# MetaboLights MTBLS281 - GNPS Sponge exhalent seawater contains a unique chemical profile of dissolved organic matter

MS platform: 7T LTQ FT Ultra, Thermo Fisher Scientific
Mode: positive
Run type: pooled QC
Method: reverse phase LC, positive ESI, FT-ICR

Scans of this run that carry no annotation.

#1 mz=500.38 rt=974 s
<moz>198.032 206.078 216.174 233.018 245.995 281.219 288.984 290.243 333.949 373.329 374.198 382.124 384.321 387.032 412.218 413.256 421.334 435.701 437.237 454.369 455.261 459.274 464.119 465.113 471.370 473.233 482.197 483.105</moz>
<rel>6 4 6 10 4 11 7 4 4 18 5 4 9 7 8 4 6 6 7 6 5 22 9 20 6 8 58 100</rel>

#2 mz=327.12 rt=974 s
<moz>221.047 235.206 237.115 242.012 246.990 253.284 263.093 265.176 267.083 279.306 281.099 291.129 299.096 306.219 309.036 316.973</moz>
<rel>22 8 3 2 14 7 2 4 7 3 100 17 3 3 59 2</rel>

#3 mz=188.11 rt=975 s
<moz>59.898 86.004 88.982 101.926 103.994 114.144 128.032 130.160 132.088 141.942 145.997 169.894</moz>
<rel>5 3 10 16 5 13 7 5 7 2 100 18</rel>

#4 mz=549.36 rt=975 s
<moz>201.084 264.068 277.042 320.111 366.187 385.067 403.001 421.229 433.177 449.455 467.321 469.125 485.055 487.407 489.248 491.448 503.263 506.073 513.366 517.065 518.281 521.884 522.574 531.156 532.050</moz>
<rel>18 8 5 4 9 8 6 9 8 4 8 6 3 12 5 19 14 8 24 7 7 11 14 100 25</rel>

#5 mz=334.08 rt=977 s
<moz>272.088 289.081 290.049 305.070 306.096 315.138 316.090 317.092</moz>
<rel>81 34 35 41 81 61 100 32</rel>

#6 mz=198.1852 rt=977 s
<moz>71.927 73.988 83.977 95.879 99.925 116.984 138.994 152.978 171.069 172.146 181.061 182.221</moz>
<rel>7 100 2 3 33 3 4 4 4 2 26 5</rel>

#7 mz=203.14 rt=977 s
<moz>105.044 118.985 120.887 143.027 145.069 157.138 175.062 185.102</moz>
<rel>6 10 2 3 27 8 10 100</rel>

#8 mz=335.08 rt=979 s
<moz>257.236 273.109 276.912 289.077 290.002 299.008 307.033 316.057 317.131</moz>
<rel>11 15 9 20 17 32 8 16 100</rel>

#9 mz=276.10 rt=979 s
<moz>95.995 122.160 136.179 138.167 158.956 168.113 186.000 188.034 191.926 198.886 207.968 217.861 220.204 229.925 231.101 231.829 233.232 234.109 245.034 248.084 258.023 259.064 260.293 260.989</moz>
<rel>7 14 18 2 6 4 3 6 10 29 6 8 6 10 15 28 9 60 7 7 100 19 3 31</rel>

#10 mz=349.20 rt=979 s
<moz>176.187 179.218 187.063 197.022 203.009 221.081 227.190 229.161 249.252 257.254 264.209 268.246 269.258 271.308 275.174 278.811 285.171 287.284 289.081 290.050 291.067 294.867 303.071 313.026 314.273 330.053 331.130</moz>
<rel>2 5 4 4 2 3 4 4 3 2 4 3 4 2 3 2 4 2 9 3 5 2 16 19 6 4 100</rel>

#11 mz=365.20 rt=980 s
<moz>167.112 183.171 191.067 199.165 221.012 225.944 259.044 265.327 284.951 287.324 289.014 291.357 301.914 305.091 307.019 317.334 319.166 319.713 321.325 329.140 333.403 336.987 347.048 348.232 350.210 350.805</moz>
<rel>3 8 2 5 5 2 7 3 2 6 3 3 6 13 4 4 15 6 6 6 4 3 100 3 5 3</rel>

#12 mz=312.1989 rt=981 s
<moz>182.815 187.866 195.038 207.048 216.967 235.273 250.000 255.194 261.833 266.272 267.008 268.117 279.877 283.966 290.912 293.983 294.975 298.118</moz>
<rel>11 8 6 9 4 21 2 5 2 11 100 12 4 3 27 58 70 10</rel>

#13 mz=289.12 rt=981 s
<moz>152.972 162.985 169.164 171.114 172.916 187.168 197.063 203.954 211.123 213.894 214.975 216.017 227.141 229.005 231.169 243.125 245.166 246.269 261.134 270.246 271.080 274.064 277.697</moz>
<rel>3 6 5 4 2 7 3 3 3 4 5 3 2 14 8 10 12 6 6 6 100 4 4</rel>

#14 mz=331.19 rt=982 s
<moz>107.052 122.905 126.045 134.900 146.929 149.010 162.944 204.835 211.220 241.251 243.113 256.922 258.036 266.980 273.914 277.057 285.103 287.311 289.071 295.199 303.011 309.126 313.099 316.136</moz>
<rel>6 8 3 6 7 5 3 7 6 4 2 6 7 11 4 7 38 5 7 4 8 9 100 8</rel>

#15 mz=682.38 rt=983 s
<moz>292.217 313.305 333.370 350.192 381.116 441.251 462.957 491.559 522.146 572.943 580.000 592.213 601.121 639.177 646.191 650.324 664.288 664.888 665.510</moz>
<rel>9 9 11 12 12 25 11 21 24 7 3 9 20 15 49 17 100 26 19</rel>

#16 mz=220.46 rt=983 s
<moz>122.089 147.123 148.821 150.127 151.115 161.123 164.159 165.071 173.987 177.081 178.112 179.141 188.137 191.090 193.048 201.976 203.099 204.208 205.076</moz>
<rel>6 5 10 3 10 4 13 33 8 10 56 13 4 13 10 100 42 7 8</rel>

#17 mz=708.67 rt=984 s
<moz>377.147 388.887 411.217 442.044 507.116 518.300 523.087 563.326 628.699 629.500 649.376 662.168 690.092 691.106</moz>
<rel>90 9 12 16 8 10 27 24 41 6 10 16 80 100</rel>

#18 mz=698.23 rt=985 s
<moz>391.280 481.045 491.298 543.337 554.487 561.770 562.581 574.887 614.446 635.167 663.587 680.515 681.475</moz>
<rel>9 5 12 14 20 34 63 9 19 3 24 100 48</rel>

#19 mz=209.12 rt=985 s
<moz>112.949 119.145 124.129 127.104 136.992 151.167 163.034 164.162 165.122 165.945 166.880 167.867 172.948 178.052 181.082 189.053 191.040 191.847</moz>
<rel>5 8 2 7 100 3 11 7 7 4 9 3 10 9 21 3 82 19</rel>

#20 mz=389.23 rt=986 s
<moz>135.120 163.182 165.032 165.969 179.162 180.046 181.062 191.212 193.112 208.997 210.051 224.067 227.195 239.031 245.063 259.231 283.085 285.085 299.006 301.354 303.355 327.119 343.025 344.168 353.124 357.410 361.081 371.201</moz>
<rel>5 8 7 6 4 16 100 12 10 86 5 2 7 2 5 5 2 3 2 3 8 4 9 4 13 4 5 53</rel>

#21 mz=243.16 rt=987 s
<moz>148.912 155.134 162.840 164.957 169.143 171.003 178.904 182.988 184.118 193.010 194.957 197.178 199.167 200.938 215.093 225.077 226.034 227.990</moz>
<rel>4 2 4 11 20 3 3 7 6 4 2 5 7 18 12 100 3 7</rel>

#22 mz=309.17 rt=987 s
<moz>109.057 155.012 163.150 170.811 175.006 176.949 188.911 191.144 197.184 213.241 224.992 227.017 229.167 231.224 232.000 235.197 247.233 251.016 258.998 263.170 265.226 266.147 267.205 273.216 276.715 280.956 291.129 292.292</moz>
<rel>9 9 5 12 3 11 6 9 7 13 4 9 5 25 3 4 5 6 11 30 11 5 5 13 5 7 100 4</rel>

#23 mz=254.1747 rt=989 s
<moz>87.928 127.098 162.149 168.047 180.144 194.124 210.016 212.083 236.013 236.881</moz>
<rel>2 2 3 3 3 100 7 20 10 8</rel>

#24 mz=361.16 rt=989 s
<moz>147.162 184.959 192.918 207.255 211.066 215.126 221.149 245.063 262.807 267.327 273.153 275.094 277.044 287.170 297.185 300.117 301.121 304.925 305.900 315.272 317.158 318.260 325.282 343.151 344.252</moz>
<rel>3 2 4 5 3 5 3 6 4 5 7 3 5 3 8 2 15 3 3 12 12 5 12 100 9</rel>

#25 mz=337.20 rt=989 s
<moz>150.952 155.102 188.984 207.173 209.206 217.165 233.230 235.126 236.232 237.175 247.032 251.907 261.304 261.876 263.243 270.938 273.069 278.113 287.128 291.067 292.080 299.234 301.146 305.078 309.099 319.081 319.984 321.263</moz>
<rel>16 6 6 22 6 6 10 78 7 13 12 12 7 10 23 8 6 11 6 14 6 6 12 39 20 100 7 6</rel>

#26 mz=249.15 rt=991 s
<moz>107.092 125.060 136.922 151.061 158.993 175.216 185.233 189.005 190.184 191.138 193.177 200.162 202.960 205.223 207.125 213.107 221.067 231.096 231.846</moz>
<rel>3 3 10 10 2 6 4 24 6 3 4 16 12 6 11 7 8 100 6</rel>

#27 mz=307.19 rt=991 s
<moz>116.989 133.104 165.120 167.098 186.983 203.060 228.998 231.221 233.098 243.045 245.870 247.258 251.037 253.127 261.109 262.188 264.053 265.322 266.166 270.146 270.947 289.012 290.168</moz>
<rel>3 3 4 5 2 3 3 3 2 5 7 10 5 6 13 4 4 6 2 2 20 100 6</rel>

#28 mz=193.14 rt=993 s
<moz>100.015 118.921 119.939</moz>
<rel>3 64 100</rel>

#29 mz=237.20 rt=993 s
<moz>120.972 122.950 137.127 145.031 148.999 151.077 164.951 173.067 176.995 177.860 181.176 191.106 192.142 193.084 201.114 207.265 219.118</moz>
<rel>4 7 12 4 4 7 7 4 5 2 7 24 38 5 14 4 100</rel>

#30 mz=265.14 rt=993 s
<moz>119.041 123.056 153.078 157.092 164.994 191.059 192.126 201.121 203.942 205.111 209.238 217.138 219.132 220.204 220.834 229.280 233.243 242.099 247.160 248.009</moz>
<rel>2 5 4 3 4 6 6 4 4 9 6 10 27 4 3 11 4 5 100 2</rel>

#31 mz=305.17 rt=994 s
<moz>145.141 151.166 159.206 160.969 165.161 192.154 203.164 222.817 230.982 245.235 257.180 259.183 260.180 269.153 273.115 277.345 286.066 287.064</moz>
<rel>3 3 3 3 2 4 2 4 4 5 4 15 5 13 5 5 5 100</rel>

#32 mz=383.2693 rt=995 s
<moz>192.164 197.003 203.246 240.261 249.061 256.094 258.181 265.246 273.068 277.311 279.064 291.164 296.174 303.244 305.282 310.239 319.102 320.121 323.151 325.147 336.998 338.007 340.338 347.185 353.932 355.380 365.167 366.391</moz>
<rel>100 5 4 6 7 3 6 3 10 5 4 4 8 6 9 5 7 3 3 6 6 8 8 26 13 3 68 7</rel>

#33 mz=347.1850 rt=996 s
<moz>135.898 149.098 220.142 227.143 231.014 234.286 246.135 268.968 271.283 272.993 283.270 285.204 287.360 288.992 301.104 302.320 303.059 311.136 319.100 329.133 330.251</moz>
<rel>3 2 2 3 3 2 2 3 4 3 4 5 9 2 19 3 2 22 2 100 3</rel>

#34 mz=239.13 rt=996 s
<moz>179.029 197.121 203.070 220.938 222.106</moz>
<rel>100 3 5 57 2</rel>

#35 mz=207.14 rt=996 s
<moz>95.003 120.995 149.166 152.882 161.169 163.205 164.963 174.906 177.214 179.109 185.075</moz>
<rel>3 3 16 2 13 3 100 9 9 18 7</rel>

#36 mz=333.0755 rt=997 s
<moz>206.181 271.018 272.198 287.085 288.190 297.126 305.050 315.093 316.166</moz>
<rel>2 20 2 7 2 4 8 100 4</rel>

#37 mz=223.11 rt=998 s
<moz>148.987 151.005 162.981 171.143 172.110 177.013 205.054</moz>
<rel>15 4 100 2 9 24 51</rel>

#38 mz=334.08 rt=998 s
<moz>98.119 188.082 198.052 270.315 271.865 273.131 274.289 288.172 296.987 298.160 306.276 315.307 316.186 316.936</moz>
<rel>3 3 3 3 7 6 2 8 2 6 5 22 100 15</rel>

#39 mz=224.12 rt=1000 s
<moz>151.143 152.023 163.020 163.985 172.061 173.044 176.999 177.996 204.147 204.997 206.041</moz>
<rel>3 5 69 100 6 17 19 35 3 19 86</rel>

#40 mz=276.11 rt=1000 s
<moz>121.044 122.031 162.110 175.195 177.215 180.016 190.050 192.165 216.197 230.025 231.000 233.108 233.944 244.112 248.020 258.002 274.208</moz>
<rel>5 12 25 7 5 10 5 15 8 59 43 6 13 32 11 100 5</rel>

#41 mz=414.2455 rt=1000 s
<moz>163.034 190.950 192.211 213.848 223.082 227.197 268.295 277.195 284.004 288.264 293.248 300.300 311.188 340.949 351.160 353.943 357.285 360.872 368.230 369.315 369.991 372.028 379.155 391.451 396.141 397.121 398.198 404.695</moz>
<rel>3 3 52 5 100 3 8 3 3 8 3 5 15 5 8 3 4 3 3 9 20 3 5 4 38 4 7 3</rel>

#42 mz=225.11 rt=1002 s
<moz>153.009 162.988 164.043 165.010 172.117 173.173 174.170 177.048 178.010 179.054 205.997 207.069</moz>
<rel>4 9 21 100 7 3 3 2 8 25 11 71</rel>

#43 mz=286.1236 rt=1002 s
<moz>149.957 159.109 166.878 177.956 183.217 184.007 196.212 202.206 214.159 217.958 239.167 243.972 245.310 250.193 258.217 265.988 267.335 268.100 269.339</moz>
<rel>4 4 11 4 3 13 4 5 4 5 5 3 12 26 4 9 32 100 10</rel>

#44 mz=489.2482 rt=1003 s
<moz>177.022 198.113 249.194 266.963 285.168 287.343 289.301 339.140 342.952 345.113 360.864 385.446 387.073 389.262 407.068 408.993 417.254 419.162 429.147 433.155 443.045 444.477 445.146 453.015 454.078 471.079 472.059 480.713</moz>
<rel>11 4 24 100 7 14 6 7 13 5 3 9 3 15 9 7 4 5 6 4 28 7 13 35 5 91 4 13</rel>

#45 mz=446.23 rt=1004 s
<moz>146.989 157.980 162.974 164.198 171.982 177.126 178.111 205.203 223.026 224.075 336.393 363.662 383.195 389.414 401.416 410.482 426.976 427.819 436.715</moz>
<rel>3 3 16 9 3 7 3 4 100 90 2 4 2 4 8 3 5 14 4</rel>

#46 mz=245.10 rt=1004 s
<moz>110.124 118.984 121.026 125.055 143.112 147.037 158.812 160.959 162.197 170.203 173.208 182.077 185.093 199.241 200.160 201.111 203.114 212.197 217.185 226.010 227.040 228.024 229.149 230.138</moz>
<rel>4 9 4 45 3 20 5 2 5 5 5 7 8 18 6 9 36 4 40 13 100 6 10 9</rel>

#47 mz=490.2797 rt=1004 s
<moz>220.274 222.961 224.254 249.203 250.208 267.983 270.247 289.277 304.896 330.286 332.158 360.238 371.698 373.254 393.246 394.318 401.237 405.283 408.996 427.118 432.022 445.094 446.157 454.170 471.998 472.994</moz>
<rel>7 13 14 8 6 40 7 3 12 4 9 16 10 13 4 13 22 6 9 25 20 27 20 49 97 100</rel>

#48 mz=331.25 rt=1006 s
<moz>149.160 172.086 204.971 211.208 233.228 252.949 258.165 277.032 285.181 286.904 295.253 299.148 303.161 313.030</moz>
<rel>2 3 4 3 6 3 2 12 10 4 100 3 2 83</rel>

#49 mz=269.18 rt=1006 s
<moz>135.174 140.921 144.994 159.096 161.142 165.141 172.123 177.052 185.141 189.120 209.178 210.986 223.096 224.002 225.225 226.883 233.282 237.181 250.979</moz>
<rel>2 3 4 2 2 5 2 3 4 4 3 3 23 11 2 5 7 10 100</rel>

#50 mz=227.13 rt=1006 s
<moz>82.945 89.033 113.044 124.962 149.059 155.136 160.016 165.039 165.953 166.969 171.114 173.207 181.151 183.121 185.205 187.147 195.045 198.766 209.138 209.926 212.069</moz>
<rel>4 4 3 17 14 11 12 24 4 34 4 6 6 7 31 11 3 11 100 7 5</rel>

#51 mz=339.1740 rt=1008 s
<moz>228.088 249.231 280.229 296.123 309.207 321.076 322.177 323.054 324.087 325.142</moz>
<rel>3 3 3 2 7 14 3 5 100 32</rel>
